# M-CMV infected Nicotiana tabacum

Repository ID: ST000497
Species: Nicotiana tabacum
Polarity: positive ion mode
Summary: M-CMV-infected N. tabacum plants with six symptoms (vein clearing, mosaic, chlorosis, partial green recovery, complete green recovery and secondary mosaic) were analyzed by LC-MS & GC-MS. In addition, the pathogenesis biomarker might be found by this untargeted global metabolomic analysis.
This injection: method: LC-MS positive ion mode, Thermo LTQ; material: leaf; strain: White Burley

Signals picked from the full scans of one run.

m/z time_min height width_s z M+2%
204.9 1.45 6.9e5 2 1 3
168.1 1.45 1.6e5 2 - -
188.1 1.45 1.3e5 2 1 -
176.1 1.47 1.2e5 2 - -
322.3 1.47 8.2e4 2 1 -
132.0 1.49 4.9e6 2 1 1
263.0 1.49 1.8e5 1 1 5
96.1 1.50 1.8e5 4 - -
181.1 1.50 7.7e4 17 - -
135.0 1.53 3.1e7 2 1 1
269.0 1.53 1.8e6 2 1 2
207.9 1.53 1.7e5 2 - -
348.2 1.53 1.1e5 2 1 -
412.9 1.53 9.0e4 2 1 -
266.0 1.54 4.7e5 2 1 -
268.2 1.54 2.6e5 2 - -
132.1 1.55 4.8e6 2 1 -
263.0 1.55 8.8e4 2 1 -
265.3 1.55 8.1e4 2 - -
284.2 1.56 9.0e4 2 1 -
168.0 1.58 1.7e5 2 - -
126.0 1.60 1.1e5 2 - -
91.0 1.63 8.0e4 10 - -
169.1 1.65 2.8e5 2 1 -
237.7 1.66 4.2e5 2 - -
474.4 1.66 2.4e5 2 1 5
88.1 1.66 1.7e5 2 - -
95.5 1.67 1.4e5 9 - -
320.0 1.68 1.6e5 2 1 -
88.0 1.72 2.3e7 2 1 -
161.0 1.72 1.7e5 3 1 -
210.9 1.72 1.4e5 2 1 -
322.3 1.73 1.2e5 2 1 -
494.7 1.73 7.6e4 1 1 -
789.6 1.76 4.7e5 2 1 14
403.5 1.76 9.7e4 1 - -
270.0 1.77 2.0e5 2 1 -
403.8 1.80 1.6e5 3 - -
789.6 1.81 5.6e5 2 1 13
220.1 1.82 1.2e6 2 1 6
